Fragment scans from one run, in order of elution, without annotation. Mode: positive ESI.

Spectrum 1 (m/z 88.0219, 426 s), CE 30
above 50% of base peak: 70.0662. 5-20%: 56.0506 69.0707 72.9987. below 5%: 68.0504.

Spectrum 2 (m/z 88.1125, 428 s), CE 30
above 50% of base peak: 70.0662. 5-20%: 72.9988. below 5%: 56.0504 69.0707 71.0692 72.0452.

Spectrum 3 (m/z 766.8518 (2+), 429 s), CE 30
above 50% of base peak: 133.0602 716.3454 944.4561. 20-50%: 173.0555 186.0879 217.1366 232.1279 471.7166 557.7428 686.3004 717.3517 829.4179 914.4062 945.4531 1116.4882 1173.5114 1273.5756 1301.5736.

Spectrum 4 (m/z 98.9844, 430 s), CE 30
above 50% of base peak: 98.9846. below 5%: 55.0552 57.0345 70.0662 71.0499 72.0812 80.9746 83.0862.

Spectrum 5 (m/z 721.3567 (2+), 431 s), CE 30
above 50% of base peak: 136.0760 518.2686 554.2612 562.7738 563.2806 619.8161. 20-50%: 117.1182 177.0887 403.2450 409.7116 526.6842 554.7690 610.7978 611.3135 619.3188 761.3839 1152.5215 1227.3805.

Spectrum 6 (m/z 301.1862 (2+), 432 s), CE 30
above 50% of base peak: 86.0970 197.1278 359.2394. 20-50%: 129.0662 157.1335 246.1568 288.2013. 5-20%: 57.0711 70.0657 71.0863 84.0455 85.1018 185.1287 189.1243 211.1193 215.1385 360.2421 452.2642.

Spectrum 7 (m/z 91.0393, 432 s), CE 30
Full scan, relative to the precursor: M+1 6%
above 50% of base peak: 72.0818. 20-50%: 59.0309. 5-20%: 50.0435 54.8940 65.0395 70.0662 73.0461 77.0416.

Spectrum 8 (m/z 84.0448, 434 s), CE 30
above 50% of base peak: 84.0447. 20-50%: 56.0503. below 5%: 52.0422 55.0552 56.9656 68.0249 71.9525 75.0080.

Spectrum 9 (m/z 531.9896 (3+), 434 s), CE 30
above 50% of base peak: 129.1025 140.1425 185.1285 189.1269 191.8120 286.1752 354.5581 547.1401.

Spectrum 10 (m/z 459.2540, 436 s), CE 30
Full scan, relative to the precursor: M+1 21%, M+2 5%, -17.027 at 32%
above 50% of base peak: 160.0601. 5-20%: 89.0605 301.2953. below 5%: 57.0709 70.0662 71.0863 85.1018 86.0970 93.0376 117.0738 133.0866 135.0834 161.0638 204.0876 212.1472 283.2817 345.1867 357.3543.

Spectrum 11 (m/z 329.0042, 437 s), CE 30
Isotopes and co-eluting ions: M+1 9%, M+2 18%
above 50% of base peak: 98.9846. 5-20%: 70.0657 75.0266 174.9929 215.1386. below 5%: 57.0705 59.0322 71.0863 72.0818 85.1018 91.0577 93.0376 105.0737 116.0711 133.0851 136.0429 169.1330 176.9882.

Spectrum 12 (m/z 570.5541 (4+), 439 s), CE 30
above 50% of base peak: 216.3286 378.2016 392.2025 493.2401 521.1565 547.9298 646.3222. 20-50%: 231.2513.

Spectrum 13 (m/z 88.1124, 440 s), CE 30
above 50% of base peak: 70.0657. 5-20%: 72.9989. below 5%: 56.0502 68.0504 69.0707 71.0692 72.0452.

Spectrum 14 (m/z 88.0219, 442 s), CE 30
above 50% of base peak: 70.0657. 5-20%: 56.0503 69.0708 72.9989. below 5%: 68.0504.

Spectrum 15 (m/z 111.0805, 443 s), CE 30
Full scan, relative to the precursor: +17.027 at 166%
above 50% of base peak: 111.0811. 20-50%: 55.0552 69.0707 83.0496 93.0708. 5-20%: 70.0657.

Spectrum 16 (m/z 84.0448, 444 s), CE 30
above 50% of base peak: 84.0447. 20-50%: 56.0503. below 5%: 55.0553 56.9656 69.8925 71.9525.

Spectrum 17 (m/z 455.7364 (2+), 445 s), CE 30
above 50% of base peak: 84.0813 129.1024. 20-50%: 70.0656 120.0812 166.0871 226.1534. 5-20%: 71.0863 71.5857 76.0225 117.0738 130.1058 223.1078 231.1480 233.0596 294.1819 391.2394 399.1977 520.2438.

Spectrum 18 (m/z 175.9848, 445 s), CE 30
above 50% of base peak: 88.0222 130.0326. 20-50%: 114.9571 117.9800. 5-20%: 84.9604 115.9644 116.9718 131.0358 132.9673 161.0090 161.9692. below 5%: 74.9384 89.0254 98.9612 101.0603 133.9749 134.0969 143.9590.

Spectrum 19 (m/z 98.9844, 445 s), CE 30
above 50% of base peak: 98.9846. below 5%: 55.0552 58.0295 65.0644 69.0342 70.0662 71.0499 80.9746 83.0862.

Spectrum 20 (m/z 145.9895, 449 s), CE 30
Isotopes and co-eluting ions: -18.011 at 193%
above 50% of base peak: 53.5305 55.4529 62.4776 62.5855 72.8541 86.4093 86.9689 93.6028 94.3024 102.0817 117.2410. 20-50%: 92.6405.

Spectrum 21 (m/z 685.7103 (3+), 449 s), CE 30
above 50% of base peak: 911.9941 912.4910 912.9875. 20-50%: 455.1882 797.4682 797.9597. 5-20%: 570.8495 571.3544 676.3973 676.8981 783.4519 790.4029 798.4516 854.4774 855.4495 903.4908 913.4895 969.0318.

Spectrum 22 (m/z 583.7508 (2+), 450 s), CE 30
above 50% of base peak: 86.0970 136.0758 182.0824. 20-50%: 87.0559 97.7273 165.0546 186.0879 235.1763 354.3872 365.6060 473.1581 551.9296 768.5679. 5-20%: 147.3890 174.0136 276.1826 279.1004 440.5907.

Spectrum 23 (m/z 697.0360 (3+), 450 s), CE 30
above 50% of base peak: 225.0997. 20-50%: 168.6355 175.5454 180.0122 189.1047 196.2985 243.5337 323.2607 377.0532 710.3962 767.3970 818.5529 1426.8728 1508.9240.

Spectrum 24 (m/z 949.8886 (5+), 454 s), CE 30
above 50% of base peak: 1444.7301 1445.7139. 20-50%: 722.8758 723.3715 789.3870 826.1740 826.4280 946.4872 977.5128 1031.5187 1031.8611 1094.5729 1101.5704 1101.9102 1102.2316 1171.6053 1446.7504 1465.7946.

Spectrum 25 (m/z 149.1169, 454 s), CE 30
above 50% of base peak: 55.9350 84.9605 105.9350. 20-50%: 71.0426 71.9299 76.0464 87.0813 90.9482 111.0233 111.1299 123.9462 125.0025 131.0498 139.0196 144.8594.

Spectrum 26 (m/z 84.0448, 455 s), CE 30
above 50% of base peak: 84.0447. 20-50%: 56.0503. below 5%: 55.0552 56.9656 71.9525.

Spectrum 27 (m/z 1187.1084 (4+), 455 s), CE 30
above 50% of base peak: 1444.7252 1445.7161 1459.1014 1459.4187. 20-50%: 403.2288 585.2494 1101.5736 1101.9187 1102.2357 1170.6151 1446.7531 1458.7314 1459.7889 1460.1063 1465.7891 1466.2637 1654.8802 1655.8833.

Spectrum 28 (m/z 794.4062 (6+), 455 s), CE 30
above 50% of base peak: 722.8734 723.3727. 20-50%: 355.1602 403.2296 585.2552 643.3092 649.8427 773.3998 777.9072 789.3687 827.9393 828.4366 828.9344 885.4518 913.4631 956.1439 1042.5143 1444.7246.

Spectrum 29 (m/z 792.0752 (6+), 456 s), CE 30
above 50% of base peak: 722.8720 723.3706. 20-50%: 403.2274 585.2479 685.3578 714.3593 723.8681 769.6383 773.9020 789.3848 827.9370 828.4305 901.4841 907.8021 916.3699 1042.5046 1170.6089 1444.7162.

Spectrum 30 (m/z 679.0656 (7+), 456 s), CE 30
above 50% of base peak: 585.2514 722.8752 723.3724. 20-50%: 403.2304 442.2259 543.2761 635.5304 649.8374 656.3611 714.3600 716.2838 723.8677 774.1550 787.3345 789.3919 901.4795 907.4702 916.3715.

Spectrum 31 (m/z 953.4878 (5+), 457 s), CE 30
above 50% of base peak: 953.4854 1444.7357 1445.7157. 20-50%: 403.2297 722.8734 723.3735 823.4368 826.1776 830.4286 913.4561 1036.8629 1042.5065 1098.5679 1106.5862 1106.9041 1107.2499 1107.5564 1170.6200.

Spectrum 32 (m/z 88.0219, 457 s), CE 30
above 50% of base peak: 70.0662. 5-20%: 69.0706 72.9987. below 5%: 56.0507 68.0504.

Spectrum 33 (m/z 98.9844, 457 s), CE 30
above 50% of base peak: 98.9846. below 5%: 55.0552 58.0295 70.0657 71.0499 81.0707 83.0862.

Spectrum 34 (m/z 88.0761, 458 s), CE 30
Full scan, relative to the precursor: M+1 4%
above 50% of base peak: 88.0763. 20-50%: 70.0662. below 5%: 56.0503 68.0504 69.0707 72.9988.

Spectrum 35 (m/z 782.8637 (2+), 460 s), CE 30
above 50% of base peak: 136.0765 585.2950 813.4189 985.4624 1170.5358. 20-50%: 182.0801 186.0879 214.1185 262.0715 279.0965 296.1248 698.3907 814.4149 986.4582 1142.5288 1171.5294 1241.6011. 5-20%: 1242.6105.

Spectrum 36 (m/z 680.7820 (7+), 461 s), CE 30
above 50% of base peak: 729.8750 730.3792. 20-50%: 442.2265 585.2507 649.8382 656.3639 685.3614 685.8552 716.2808 721.3665 730.8879 787.3345 901.4525 916.3621. 5-20%: 655.9502 721.8829 785.4103 1170.6182.

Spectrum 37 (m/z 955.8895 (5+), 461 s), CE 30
above 50% of base peak: 1369.6921 1458.7268 1459.7468. 20-50%: 355.1602 417.2467 585.2552 729.8772 913.4630 1036.8547 1037.2031 1042.5143 1086.5800 1106.9036 1107.2529 1170.6182 1171.6064 1280.6439 1441.7615.

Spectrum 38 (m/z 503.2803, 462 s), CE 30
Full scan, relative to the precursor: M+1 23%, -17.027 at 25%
above 50% of base peak: 160.0602. below 5%: 89.0605 114.0553 115.0343 133.0866 142.0501 161.0638 180.9481 204.0876 248.1139 363.8881.

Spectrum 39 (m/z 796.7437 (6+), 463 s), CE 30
above 50% of base peak: 729.8760 730.3824 1458.7357. 20-50%: 417.2467 656.3647 721.3682 730.8882 773.8896 777.9073 778.1543 785.4104 801.9077 803.3959 834.9427 907.1332 913.1489 1042.5144 1459.7373.

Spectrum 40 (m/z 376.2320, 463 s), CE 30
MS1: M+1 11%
above 50% of base peak: 88.0763 109.0658 169.0850 197.8123 266.7580 272.9207 329.8194 350.2975.

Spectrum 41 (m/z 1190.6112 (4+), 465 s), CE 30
above 50% of base peak: 1458.7393 1459.7441. 20-50%: 355.1597 417.2451 585.2478 1101.5731 1146.6062 1151.1121 1170.6216 1187.1251 1351.7338 1360.7269 1361.7147 1369.7000 1460.7319 1463.7655 1465.7860 1669.8940.

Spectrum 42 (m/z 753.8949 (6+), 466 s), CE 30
above 50% of base peak: 679.8619 680.3669 689.3580 886.3712 903.4885 1032.5273 1358.7175 1359.7157. 20-50%: 569.2582 680.8717 773.3163 802.4437 863.4753 880.9948 881.2429 887.3787 904.4915 1033.5327.

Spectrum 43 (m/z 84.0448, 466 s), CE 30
above 50% of base peak: 84.0447. 20-50%: 56.0503. 5-20%: 55.0552. below 5%: 57.0345 57.9465 71.9525.

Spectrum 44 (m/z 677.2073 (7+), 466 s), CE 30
above 50% of base peak: 569.2586 787.8972 788.4002 886.3688 905.4199. 20-50%: 519.2866 648.3303 688.8583 773.3143 776.3842 788.9030 887.3621 1018.5119 1119.5812 1248.6100. 5-20%: 906.4255 952.5026 1120.5760.

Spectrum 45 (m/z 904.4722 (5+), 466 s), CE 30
above 50% of base peak: 679.8616 1032.5278 1041.5557 1041.8108 1042.0659 1358.7170 1359.7136. 20-50%: 680.3664 689.3577 802.4465 886.3689 1033.5327 1037.0432 1041.3007 1042.2893 1174.3099 1174.6154 1360.7118.

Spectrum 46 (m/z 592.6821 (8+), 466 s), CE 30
above 50% of base peak: 569.2595 787.8978 788.4011 905.4221. 20-50%: 519.2859 624.8049 648.3342 688.8630 773.3137 776.3843 779.4092 788.9045 906.4252 1119.5482 1248.6125. 5-20%: 689.3557 1120.5800 1249.6112.

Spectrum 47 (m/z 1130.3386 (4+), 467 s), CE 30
above 50% of base peak: 1358.7153 1359.7133 1388.4060 1388.7495 1389.0441. 20-50%: 1360.7106 1382.7317 1388.0626 1389.3878 1389.7317. 5-20%: 1130.3552 1202.6348 1266.6725 1274.3621 1318.0400 1383.0731 1403.2441 1403.7430.

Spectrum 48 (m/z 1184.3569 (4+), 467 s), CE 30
above 50% of base peak: 1460.4205 1460.7383 1461.1090 1461.4269 1574.8206 1575.8267. 20-50%: 1346.7277 1374.7152 1403.2404 1454.7731 1455.0890 1460.1030 1461.7449 1576.7764. 5-20%: 1180.5925 1346.3995 1389.7301 1390.0742.

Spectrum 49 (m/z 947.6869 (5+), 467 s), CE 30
above 50% of base peak: 1095.5674 1095.8082 1096.0835. 20-50%: 787.8962 788.3997 905.4431 944.4999 944.6927 944.8855 1095.3267 1096.3245 1096.5654 1119.5786 1222.6600 1246.3549 1248.6108 1574.8246 1575.8309.

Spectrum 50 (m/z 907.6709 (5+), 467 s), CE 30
above 50% of base peak: 903.4958 904.4957 1032.5281 1045.5537 1046.0670 1358.7207 1359.7225. 20-50%: 679.8635 689.3591 802.4465 895.2787 895.4820 1029.5470 1033.5311 1045.8103 1046.2916 1150.6296 1174.6035.

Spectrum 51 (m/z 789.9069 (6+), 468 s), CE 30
above 50% of base peak: 787.8979 788.4011 886.3704. 20-50%: 519.2867 530.1955 773.3140 776.3839 887.3676 905.4216 906.4268 917.4814 934.9926 935.2638 935.5080 1018.5123 1119.5811 1248.6139 1574.8296.

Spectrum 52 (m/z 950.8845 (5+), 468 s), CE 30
above 50% of base peak: 776.3882 787.8996 788.4022 905.4509 938.5011 948.0908 950.8935 952.4807 1099.5698 1099.8120 1100.0542 1100.3311 1248.6111 1574.8258. 20-50%: 519.2895 1083.8331 1119.5851 1575.8356.

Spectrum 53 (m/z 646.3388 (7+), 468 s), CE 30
above 50% of base peak: 569.2594 679.8619 680.3676 689.3567 886.3691 903.4852 1032.5270. 20-50%: 530.1954 560.3103 580.8198 671.3510 690.3558 773.3149 802.4457 904.4899 1033.5367 1358.7117 1359.7230.

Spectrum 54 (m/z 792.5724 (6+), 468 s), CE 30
above 50% of base peak: 787.8990 788.4026 902.3516 905.4454. 20-50%: 519.2804 569.2581 776.3855 788.9054 906.4211 917.4825 934.9937 935.2621 951.9695 952.4838 1018.5150 1119.5787 1248.6139 1574.8442.

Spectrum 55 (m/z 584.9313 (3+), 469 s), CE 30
above 50% of base peak: 136.0610 166.0851 188.0730 233.0967 246.0766 261.0895 551.9172. 20-50%: 121.0834 170.0630 221.0893 229.1182 270.4066 582.6990 608.7698 742.3984 913.0708 968.4600 1093.8525.

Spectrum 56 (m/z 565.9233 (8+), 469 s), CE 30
above 50% of base peak: 569.2589 679.8606 680.3676 689.3573 903.4885 1032.5237. 20-50%: 432.2512 560.3121 580.8192 671.3492 690.3559 773.3158 802.4417 904.4966 1033.5319 1358.7145 1359.7172. 5-20%: 570.2676.

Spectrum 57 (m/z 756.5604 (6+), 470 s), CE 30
above 50% of base peak: 679.8606 680.3607 689.3624 881.2433 902.3528 1032.5229 1033.5378 1358.7256 1359.7238. 20-50%: 560.3125 789.3079 802.4465 844.4506 863.4788 880.9708 881.4918 903.4905 1072.5848.

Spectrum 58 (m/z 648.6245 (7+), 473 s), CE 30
above 50% of base peak: 679.8642 903.4906 1032.5302. 20-50%: 377.3519 393.0880 478.2949 569.2616 575.3386 580.8224 680.3688 689.3610 744.8986 880.7229 902.3583 904.4960 1038.0592 1573.9380 2613.4868.

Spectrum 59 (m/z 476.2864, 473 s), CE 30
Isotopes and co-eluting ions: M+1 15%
above 50% of base peak: 115.0565 159.0833. 5-20%: 89.0605 114.0599 133.0662 158.0873 203.1095. below 5%: 61.9018 71.0499 73.0657 87.0451 103.0570 116.0604 117.0906 160.0853 213.0881 245.8498 465.0827.

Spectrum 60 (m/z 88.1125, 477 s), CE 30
above 50% of base peak: 70.0657. 5-20%: 72.9989. below 5%: 56.0503 68.0504 69.0707 71.0692 72.0452.

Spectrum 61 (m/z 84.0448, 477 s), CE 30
above 50% of base peak: 84.0448. 20-50%: 56.0503. 5-20%: 55.0552. below 5%: 56.9656 70.0813 71.9525 82.0643.

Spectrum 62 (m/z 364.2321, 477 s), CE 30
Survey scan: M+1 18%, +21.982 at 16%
above 50% of base peak: 152.0573. 20-50%: 87.0382 115.0753 127.0202 169.0871 200.0315 268.0728.

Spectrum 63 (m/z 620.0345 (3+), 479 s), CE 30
above 50% of base peak: 742.9349 750.9484 751.4533 755.9468. 20-50%: 132.1019 171.1133 226.1185 330.2003 621.8848 656.9235 657.4188 670.9249 700.4277 705.4300 728.9433 743.4547 756.4464 764.9631.

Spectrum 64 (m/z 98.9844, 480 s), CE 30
above 50% of base peak: 98.9846. below 5%: 55.0552 70.0657 71.0499 83.0862.

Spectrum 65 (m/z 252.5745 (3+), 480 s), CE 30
above 50% of base peak: 58.0660 140.1441. 20-50%: 57.0710 71.0864 85.1018 98.9845 197.1174 365.3137. 5-20%: 63.0292 71.7947 95.0854 97.1017 141.0549 235.1318 308.7934 366.3165 477.4332 647.5709.

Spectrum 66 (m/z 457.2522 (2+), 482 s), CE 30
above 50% of base peak: 70.0662 86.0969 185.1641. 20-50%: 148.0592 213.1590. 5-20%: 70.4606 72.0818 102.0553 130.0496 171.1133 199.1090 212.1032 242.1518 243.1090 249.1102 346.1620 356.1911 568.3483.

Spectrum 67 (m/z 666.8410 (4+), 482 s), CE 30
above 50% of base peak: 227.0672 316.1155. 20-50%: 189.0874 215.1025 217.0819 288.1180 317.1151 387.1540 938.5290 982.0358 982.5321 1033.5696 1090.5658. 5-20%: 245.0765 773.9306 858.9724 1032.5618 1033.0656.

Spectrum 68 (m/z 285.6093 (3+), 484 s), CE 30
above 50% of base peak: 140.1440. 20-50%: 464.4181. 5-20%: 71.1830 141.1469 165.0908 251.1286 269.1375 302.2798 465.4254 576.5488 603.5494 604.5466. below 5%: 302.7839 351.2945 358.3430 358.8454 371.8510 490.4366.

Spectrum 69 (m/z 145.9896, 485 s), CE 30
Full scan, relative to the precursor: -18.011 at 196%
above 50% of base peak: 102.0807 117.9594 118.9671 119.0779 125.9704.

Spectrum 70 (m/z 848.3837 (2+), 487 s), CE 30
above 50% of base peak: 716.3373 944.4416 1116.5016 1301.5901. 20-50%: 136.0746 173.0556 186.0882 237.0871 262.0731 279.0953 296.1234 717.3452 829.4266 945.4687 1117.4940 1273.5946 1302.5680 1372.6516.

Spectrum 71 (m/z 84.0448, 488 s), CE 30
above 50% of base peak: 84.0447. 20-50%: 56.0503. 5-20%: 55.0552. below 5%: 56.9656 71.9525.

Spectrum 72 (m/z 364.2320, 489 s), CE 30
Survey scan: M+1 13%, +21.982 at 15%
above 50% of base peak: 58.0660 71.0738 152.0573. 20-50%: 115.0765 119.0533 123.0804 140.1441 169.0850 179.1745.

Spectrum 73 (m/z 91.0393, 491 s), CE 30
above 50% of base peak: 72.0818. 20-50%: 59.0309. 5-20%: 58.0345 67.0620 70.0657 71.8964 73.0461 77.0416.

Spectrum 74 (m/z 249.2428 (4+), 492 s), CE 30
above 50% of base peak: 140.1440. 20-50%: 358.3420 464.4173. 5-20%: 111.1177 150.0692 161.0967 185.0473 203.0572 204.1374 213.1117 231.1247 235.9615 302.2798 351.2945 358.8454 576.5449 577.5441 807.3851.

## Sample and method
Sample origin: Homo sapiens
Acquired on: Agilent 6545 QTOF
This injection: strain: MDA-MB-231; extract: 80% methanol; material: breast cancer cells; genotype: control (empty vector); chromatography: Reversed phase; Agilent InfityLab Poroshell 120 SB-C18 (100 x 2.1mm, 2.7um)
Title: Transcriptional regulation of amino acid metabolism by KDM2B
Accession: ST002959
